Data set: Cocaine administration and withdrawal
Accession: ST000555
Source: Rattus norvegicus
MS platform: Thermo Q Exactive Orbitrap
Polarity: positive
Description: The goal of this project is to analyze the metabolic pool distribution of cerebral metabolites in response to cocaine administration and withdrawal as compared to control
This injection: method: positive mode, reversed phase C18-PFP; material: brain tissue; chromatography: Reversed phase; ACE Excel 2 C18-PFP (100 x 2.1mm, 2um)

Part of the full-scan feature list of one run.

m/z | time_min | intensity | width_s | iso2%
146.2 | 0.51 | 9.9e5 | 4 | -
180.1 | 0.54 | 1.6e5 | 4 | -
164.8 | 0.55 | 1.3e6 | 3 | -
138.9 | 0.55 | 7.5e5 | 3 | -
166.1 | 0.55 | 4.1e5 | 3 | -
163.0 | 0.55 | 1.5e5 | 4 | -
149.0 | 0.55 | 1.5e5 | 4 | -
123.0 | 0.56 | 5.3e6 | 3 | 14
150.9 | 0.56 | 3.0e6 | 3 | 19
136.9 | 0.56 | 2.2e6 | 3 | -
105.1 | 0.56 | 8.4e5 | 3 | -
218.8 | 0.56 | 8.4e5 | 3 | -
166.9 | 0.56 | 6.8e5 | 3 | -
119.1 | 0.56 | 6.3e5 | 3 | -
133.0 | 0.56 | 4.5e5 | 4 | 27
232.8 | 0.56 | 4.5e5 | 3 | -
180.9 | 0.56 | 3.0e5 | 3 | -
234.8 | 0.56 | 2.2e5 | 4 | -
121.1 | 0.56 | 1.9e5 | 3 | -
164.3 | 0.56 | 1.9e5 | 2 | -
138.0 | 0.56 | 5.4e5 | 3 | -
103.2 | 0.56 | 5.2e5 | 3 | -
178.9 | 0.56 | 4.3e5 | 4 | -
220.9 | 0.56 | 2.8e5 | 4 | -
219.9 | 0.56 | 2.6e5 | 4 | -
246.8 | 0.56 | 1.9e5 | 3 | -
89.2 | 0.56 | 1.6e5 | 4 | -
233.9 | 0.57 | 1.7e5 | 3 | -
147.1 | 0.58 | 2.5e6 | 2 | -
168.9 | 0.62 | 6.8e5 | 3 | -
191.0 | 0.62 | 5.4e5 | 3 | -
207.0 | 0.62 | 2.8e5 | 3 | -
274.9 | 0.62 | 2.4e5 | 2 | -
258.9 | 0.62 | 2.4e5 | 2 | -
342.8 | 0.62 | 2.0e5 | 3 | -
494.7 | 0.62 | 1.8e5 | 2 | -
290.9 | 0.62 | 1.7e5 | 2 | -
326.8 | 0.62 | 1.5e5 | 3 | -
358.8 | 0.62 | 1.4e5 | 2 | -
478.7 | 0.62 | 1.4e5 | 2 | -
107.1 | 0.63 | 5.2e5 | 3 | -
213.1 | 0.64 | 4.8e5 | 1 | -
194.1 | 0.64 | 3.7e5 | 3 | -
296.8 | 0.64 | 1.6e5 | 1 | -
280.8 | 0.64 | 1.4e5 | 1 | -
175.2 | 0.64 | 8.3e6 | 1 | -
156.2 | 0.64 | 2.2e6 | 2 | 1
180.1 | 0.64 | 2.0e5 | 1 | -
164.1 | 0.64 | 2.0e5 | 1 | -
128.2 | 0.64 | 1.9e5 | 1 | -
170.1 | 0.65 | 6.9e5 | 1 | -
222.1 | 0.65 | 6.1e5 | 1 | 9
206.1 | 0.65 | 3.3e5 | 1 | -
367.1 | 0.65 | 1.2e6 | 1 | 3
106.2 | 0.65 | 1.0e6 | 1 | -
133.2 | 0.65 | 6.3e5 | 1 | -
142.1 | 0.65 | 5.1e5 | 1 | -
324.9 | 0.65 | 2.9e5 | 1 | -
126.1 | 0.65 | 2.3e5 | 1 | -
308.9 | 0.65 | 2.0e5 | 2 | -
90.1 | 0.66 | 1.0e7 | 2 | 1
184.1 | 0.66 | 9.3e6 | 2 | 1
147.1 | 0.66 | 9.0e6 | 2 | -
216.1 | 0.66 | 5.5e5 | 2 | -
329.9 | 0.66 | 4.7e5 | 2 | -
398.9 | 0.66 | 2.4e5 | 1 | -
441.1 | 0.66 | 2.0e5 | 2 | -
134.2 | 0.66 | 2.0e5 | 2 | -
189.2 | 0.66 | 1.8e5 | 3 | -
339.0 | 0.66 | 1.4e5 | 1 | -
104.2 | 0.67 | 1.5e6 | 3 | -
162.2 | 0.67 | 7.3e6 | 2 | -
120.2 | 0.67 | 1.9e6 | 2 | -
132.2 | 0.67 | 4.8e5 | 2 | -
277.1 | 0.67 | 1.6e5 | 1 | -
148.1 | 0.68 | 1.0e7 | 2 | 2
258.1 | 0.68 | 6.2e6 | 2 | -
333.8 | 0.68 | 2.0e5 | 2 | -
265.1 | 0.68 | 1.9e5 | 2 | -
198.1 | 0.68 | 1.2e6 | 2 | 2
334.7 | 0.68 | 5.3e5 | 2 | -
207.9 | 0.68 | 3.0e5 | 1 | -
327.7 | 0.69 | 3.2e5 | 2 | -
166.1 | 0.70 | 2.0e6 | 2 | 7
121.2 | 0.70 | 1.0e6 | 1 | -
169.2 | 0.70 | 5.4e5 | 2 | -
118.2 | 0.70 | 2.9e5 | 3 | -
349.9 | 0.70 | 2.7e5 | 2 | 25
248.1 | 0.70 | 2.5e5 | 2 | 5
241.1 | 0.70 | 1.6e5 | 2 | 9
357.0 | 0.70 | 1.5e5 | 3 | -
170.1 | 0.70 | 4.8e5 | 3 | -
205.2 | 0.70 | 3.0e5 | 3 | -
309.1 | 0.70 | 2.4e5 | 3 | -
202.0 | 0.70 | 1.7e5 | 3 | -
194.9 | 0.70 | 1.5e5 | 4 | -
286.0 | 0.71 | 1.3e6 | 2 | -
278.9 | 0.71 | 1.0e6 | 2 | 3
285.1 | 0.71 | 2.2e5 | 2 | -
465.8 | 0.71 | 1.6e5 | 2 | 6
